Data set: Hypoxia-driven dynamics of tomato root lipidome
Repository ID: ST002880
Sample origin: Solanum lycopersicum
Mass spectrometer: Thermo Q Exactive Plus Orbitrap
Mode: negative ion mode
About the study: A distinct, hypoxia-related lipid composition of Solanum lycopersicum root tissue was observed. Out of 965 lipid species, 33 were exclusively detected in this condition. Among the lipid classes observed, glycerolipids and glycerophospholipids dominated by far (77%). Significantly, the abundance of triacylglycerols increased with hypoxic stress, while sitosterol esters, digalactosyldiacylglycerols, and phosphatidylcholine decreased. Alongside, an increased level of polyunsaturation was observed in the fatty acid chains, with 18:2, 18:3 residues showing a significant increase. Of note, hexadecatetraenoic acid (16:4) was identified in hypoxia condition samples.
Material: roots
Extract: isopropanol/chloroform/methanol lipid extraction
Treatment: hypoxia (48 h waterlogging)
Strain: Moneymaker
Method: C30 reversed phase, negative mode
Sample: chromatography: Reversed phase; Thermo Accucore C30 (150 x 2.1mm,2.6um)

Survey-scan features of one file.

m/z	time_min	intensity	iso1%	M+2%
168.835	1.96	1.2e5	-	-
188.100	1.96	9.6e4	-	-
165.836	1.96	9.5e4	-	-
134.046	1.96	7.5e4	-	-
116.923	1.96	7.2e4	-	-
150.888	1.96	6.8e4	-	-
119.034	1.96	5.6e4	-	-
132.973	1.96	5.0e4	-	-
115.915	1.99	1.6e5	-	-
172.829	1.99	6.8e4	-	-
132.972	1.99	5.1e4	-	-
362.068	2.01	1.4e5	-	-
177.055	2.01	5.2e4	-	-
179.891	2.04	2.7e5	-	-
197.807	2.04	2.6e5	-	-
195.810	2.04	2.0e5	-	-
205.839	2.04	1.4e5	-	-
293.870	2.04	1.3e5	-	-
146.930	2.04	1.2e5	-	-
207.836	2.04	1.1e5	-	-
217.865	2.04	9.5e4	-	-
181.889	2.04	7.8e4	-	-
362.876	2.04	7.1e4	-	-
319.817	2.04	6.2e4	-	-
321.814	2.07	6.8e4	-	-
153.867	2.07	6.6e4	-	-
389.270	2.07	6.4e4	-	-
261.134	2.09	5.0e4	-	-
277.875	2.15	7.6e4	-	-
538.315	2.17	6.9e4	43	-
217.108	2.17	6.6e4	-	-
504.273	2.17	5.8e4	-	-
158.981	2.17	5.6e4	-	-
103.930	2.17	5.6e4	-	-
183.011	2.20	5.3e4	-	-
363.072	2.23	4.9e4	-	-
472.030	2.25	4.9e5	-	-
131.914	2.25	4.4e5	-	-
101.940	2.25	3.6e5	-	-
163.896	2.25	3.4e5	-	-
474.027	2.25	3.4e5	-	-
257.908	2.25	3.4e5	-	-
482.059	2.25	3.1e5	-	-
146.938	2.25	2.8e5	-	-
215.868	2.25	2.7e5	-	-
205.839	2.25	2.5e5	-	-
225.897	2.25	2.2e5	-	-
190.920	2.25	2.1e5	-	-
462.001	2.25	2.1e5	-	-
463.998	2.25	2.1e5	-	-
217.865	2.25	1.6e5	-	-
213.918	2.25	1.4e5	-	-
249.978	2.25	1.3e5	-	-
165.893	2.25	1.2e5	-	-
129.935	2.25	1.1e5	-	-
351.185	2.25	1.0e5	-	-
492.088	2.25	1.0e5	-	-
728.192	2.25	9.5e4	-	-
287.904	2.25	8.5e4	-	-
187.941	2.25	7.2e4	-	-
232.931	2.25	6.8e4	-	-
150.933	2.25	6.6e4	-	-
116.969	2.25	6.5e4	-	-
191.919	2.25	6.1e4	-	-
426.265	2.25	5.7e4	-	-
147.926	2.25	5.5e4	-	-
730.190	2.25	5.5e4	-	-
155.865	2.25	5.2e4	-	-
120.921	2.25	5.0e4	-	-
433.181	2.28	2.9e5	-	-
305.216	2.28	1.8e5	-	-
304.898	2.28	1.5e5	-	-
417.876	2.28	1.2e5	-	-
197.856	2.28	7.4e4	-	-
150.990	2.28	7.3e4	-	-
723.381	2.28	5.1e4	-	-
250.145	2.31	3.7e5	-	-
526.315	2.31	2.5e5	29	-
497.179	2.31	7.1e4	-	-
301.904	2.31	6.6e4	-	-
529.302	2.31	5.7e4	-	-
330.078	2.31	4.9e4	-	-
438.263	2.33	2.4e5	30	-
119.923	2.33	1.8e5	-	-
187.926	2.33	1.2e5	-	-
144.928	2.33	1.2e5	-	-
174.925	2.33	1.1e5	-	-
434.184	2.36	9.4e4	-	-
666.060	2.39	6.4e4	52	-
450.263	2.41	6.8e4	-	-
405.186	2.41	5.5e4	-	-
548.300	2.44	5.1e4	-	-
244.849	2.46	7.5e4	-	-
388.271	2.46	7.4e4	-	-
251.148	2.46	7.1e4	-	-
571.289	2.49	2.2e5	29	-
115.915	2.49	1.3e5	-	-
115.961	2.49	1.2e5	-	-
139.907	2.49	5.4e4	-	-
116.034	2.52	1.1e5	-	-
